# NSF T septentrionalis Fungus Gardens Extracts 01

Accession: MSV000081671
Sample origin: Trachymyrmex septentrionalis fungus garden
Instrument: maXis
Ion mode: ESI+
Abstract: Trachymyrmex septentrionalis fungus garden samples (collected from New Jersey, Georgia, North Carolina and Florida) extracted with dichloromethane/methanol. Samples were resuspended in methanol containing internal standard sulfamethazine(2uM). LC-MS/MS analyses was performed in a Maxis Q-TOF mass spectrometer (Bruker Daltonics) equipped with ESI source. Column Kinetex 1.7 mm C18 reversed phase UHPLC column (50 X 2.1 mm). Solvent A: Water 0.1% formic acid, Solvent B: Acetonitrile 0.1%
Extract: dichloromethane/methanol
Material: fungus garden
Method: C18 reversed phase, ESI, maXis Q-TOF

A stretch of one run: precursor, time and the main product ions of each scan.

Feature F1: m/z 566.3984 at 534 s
Ion m/z,Int.
182.0091,7
191.1427,100
192.1485,17
215.1437,7
238.1059,7
239.1416,41
257.2398,9
276.1649,7
295.2051,9
343.2240,7
385.2284,7
399.2709,25
400.2860,9
415.2698,7
450.1545,10
459.2423,8
563.3711,8
564.5820,10

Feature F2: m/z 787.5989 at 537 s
Ion m/z,Int.
184.0736,44
185.0756,5
311.2937,100
312.2977,18

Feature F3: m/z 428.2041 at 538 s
Ion m/z,Int.
173.0961,12
179.0953,13
190.1684,19
199.1532,12
201.1665,13
205.1120,12
207.1728,15
221.1342,47
257.2240,14
265.0590,12
287.1373,18
301.1521,11
313.1794,14
324.1424,100
325.1449,16
330.2480,12
363.3418,27
428.2050,39

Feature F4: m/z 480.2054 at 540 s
Ion m/z,Int.
207.1233,5
225.1340,12
226.1342,5
239.1454,7
261.2162,8
289.0839,8
295.2093,100
296.2060,5
313.2205,23
314.2272,6
315.9997,6
317.0101,5
337.2430,4
398.2136,40
400.2229,5
459.2058,5
478.2328,7
478.4408,5

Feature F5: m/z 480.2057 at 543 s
Ion m/z,Int.
169.0698,3
181.1133,3
185.1325,4
193.1021,4
197.1349,8
207.1189,4
211.1127,9
211.1543,4
221.1367,7
225.1324,4
261.2231,7
277.1996,6
295.2079,100
296.2137,29
297.2094,4
313.2204,47
314.2242,12
391.2125,6

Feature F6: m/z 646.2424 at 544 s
Ion m/z,Int.
361.9730,4
404.1853,3
438.1736,100
439.1779,25
440.1733,8
646.2414,21

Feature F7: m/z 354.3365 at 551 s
Ion m/z,Int.
184.1715,20
198.1831,15
199.9653,13
212.2078,16
235.2353,7
269.2705,10
270.2690,6
271.1977,7
282.2914,8
284.2888,8
296.2946,7
301.2550,6
308.0645,6
311.2941,16
312.3318,9
351.3451,12
352.3560,51
354.3411,100

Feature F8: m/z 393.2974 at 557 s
Ion m/z,Int.
191.1749,10
225.1555,10
258.8621,5
272.1427,12
281.1705,55
305.2615,7
309.1401,16
316.2991,13
341.3222,14
344.2538,9
350.3235,10
380.3280,9
390.2828,11
390.3569,13
391.3120,12
393.2981,100

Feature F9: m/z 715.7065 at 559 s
Ion m/z,Int.
270.2789,12
352.3572,100
353.3608,20
364.3571,98
365.3607,25
575.5016,36
576.5059,10

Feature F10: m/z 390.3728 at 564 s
Ion m/z,Int.
179.1794,8
185.0100,10
199.1878,10
217.2009,14
255.2269,14
270.2757,37
274.2490,10
291.2669,29
299.0629,11
302.2123,10
306.2787,29
308.2968,22
309.2903,11
312.2361,10
335.1171,13
351.3409,16
388.3570,100
390.3670,52

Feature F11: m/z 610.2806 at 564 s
Ion m/z,Int.
189.1267,4
217.1587,5
281.1546,6
295.2058,100
296.2100,23
356.1134,12
443.2953,7
554.2172,5
610.2803,17

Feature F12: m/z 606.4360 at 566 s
Ion m/z,Int.
189.1280,3
217.1595,7
258.1497,4
276.1623,4
281.1537,5
295.2064,100
316.0834,4
322.1648,5
336.1809,6
356.1128,13
364.1773,5
387.2324,3
443.2910,7
554.2178,6

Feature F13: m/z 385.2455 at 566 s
Ion m/z,Int.
190.1718,4
273.1203,100
274.1257,10
275.1301,9
385.2427,41

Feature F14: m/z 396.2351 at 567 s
Ion m/z,Int.
179.9960,7
181.1255,5
203.1745,14
204.1469,5
217.1947,7
228.0484,9
242.1621,5
266.9940,5
271.2318,5
284.1093,25
289.2177,7
340.1746,100
340.3586,5
341.1760,12
342.1746,10
343.3887,7
376.3850,5
396.2359,72

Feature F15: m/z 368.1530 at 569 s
Ion m/z,Int.
165.9806,4
166.9848,4
199.9659,100
200.9684,10
201.9631,12
284.2914,5

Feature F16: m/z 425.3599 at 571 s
Ion m/z,Int.
166.9855,2
183.1243,2
203.1845,3
243.1061,4
243.1238,3
260.0226,5
299.1639,8
311.2507,2
314.1892,25
315.1946,5
316.0808,10
325.2589,2
343.1789,3
355.2294,12
370.2563,7
378.1973,2
422.4294,3
425.3595,100

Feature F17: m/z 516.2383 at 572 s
Ion m/z,Int.
167.9991,11
189.1196,8
237.1256,100
238.1297,17
251.0407,16
265.1964,12
278.1645,12
279.1750,29
280.1785,10
293.1891,62
349.2496,34
356.1130,32
404.1099,9
412.1792,31
432.2569,11
458.1527,19
460.1674,9
516.2360,25

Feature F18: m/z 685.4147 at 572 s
Ion m/z,Int.
211.1345,100
229.1450,77
230.1463,7
247.1534,17
293.1737,9
311.2242,8
329.2310,29
339.1795,31
347.2464,15
357.1917,30
439.2734,48
457.2795,61
458.2869,14
546.4877,8
557.3470,11
567.3057,8
589.5132,9
685.4144,10

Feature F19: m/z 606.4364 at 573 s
Ion m/z,Int.
235.1324,6
258.1497,8
263.1571,3
276.1593,35
304.1542,25
305.1592,11
322.1663,100
323.1714,13
388.2840,4
389.2804,5
416.2775,6
430.3191,6
434.2892,19
435.2885,6
464.3172,5
546.4155,8
547.4235,4
606.4297,9

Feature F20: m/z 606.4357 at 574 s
Ion m/z,Int.
216.1390,5
235.1342,5
262.1433,10
276.1573,21
277.1610,11
304.1544,30
311.2840,6
322.1660,100
323.1671,19
353.2728,5
388.2823,8
410.3034,5
430.3186,11
434.2912,32
434.3387,5
435.2944,10
546.4097,11
603.4366,7

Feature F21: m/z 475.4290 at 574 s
Ion m/z,Int.
167.0729,23
176.1631,21
204.0898,19
227.1836,21
244.2190,21
254.2076,17
257.2242,26
281.2258,34
281.8991,31
295.2029,18
297.2566,21
309.2582,27
313.2748,19
326.2442,19
418.2867,23
419.3598,20
473.3686,19
475.4312,100

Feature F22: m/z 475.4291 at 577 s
Ion m/z,Int.
175.1477,34
187.1510,26
199.1453,41
201.1697,30
215.1809,76
231.2054,32
248.9105,26
255.2148,26
257.2284,25
267.2053,24
281.2238,24
281.8976,33
283.2374,37
309.2809,53
312.2686,24
361.1902,25
367.3376,27
475.4308,100

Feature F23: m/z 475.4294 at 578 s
Ion m/z,Int.
173.1314,38
187.1468,31
189.1634,26
197.1336,39
199.1478,44
201.1621,36
205.1965,25
215.1803,42
228.1804,29
241.1930,25
243.2112,23
281.2244,28
281.8986,68
283.8953,24
285.2659,26
295.2345,26
393.3600,33
475.4311,100

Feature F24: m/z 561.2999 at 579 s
Ion m/z,Int.
181.1020,8
189.1622,15
197.1377,18
247.2065,10
251.0493,32
259.2379,6
267.2127,7
282.2758,12
295.2086,100
296.2131,30
310.3061,7
312.2333,7
360.3255,29
377.1836,7
394.3128,91
395.3150,26
396.3142,10
559.3983,10

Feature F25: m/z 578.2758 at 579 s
Ion m/z,Int.
194.0990,5
207.1380,100
208.1409,7
242.1964,6
251.0496,10
316.0790,13
324.0811,5
356.1149,34
377.1866,6
434.2386,5
466.1432,12
522.2128,53
523.2219,32
524.2078,13
560.4171,6
575.5195,5
576.2934,6
576.4161,11

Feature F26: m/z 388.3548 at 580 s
Ion m/z,Int.
304.1712,100
305.1751,20
386.2488,64

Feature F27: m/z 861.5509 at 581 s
Ion m/z,Int.
326.0604,9
366.3755,40
367.3759,14
415.1742,100
416.1816,19
471.2365,83
472.2425,24
527.2996,100
528.2994,22
563.2303,21
582.2469,11
619.2936,17
620.2874,8
675.3508,22
676.3557,10
731.4181,18
732.4138,14
861.5499,20

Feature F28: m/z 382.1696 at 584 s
Ion m/z,Int.
165.9797,4
166.9854,10
199.9662,100
200.9693,14
201.9623,15

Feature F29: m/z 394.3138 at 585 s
Ion m/z,Int.
191.1853,7
198.1861,3
223.2083,3
233.2322,4
240.2298,4
268.2678,4
268.2998,4
275.2735,10
276.2757,4
280.2622,4
293.2862,5
294.2875,5
310.3090,21
311.3142,9
392.2107,4
392.3870,100

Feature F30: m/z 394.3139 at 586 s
Ion m/z,Int.
179.1745,5
180.0467,4
199.9654,6
205.1920,5
210.2069,5
212.1999,4
240.2365,5
254.2481,7
269.2621,5
275.2727,11
280.2633,6
293.2862,5
294.2872,6
310.2721,4
310.3116,15
311.3142,6
392.3871,100
394.3164,4
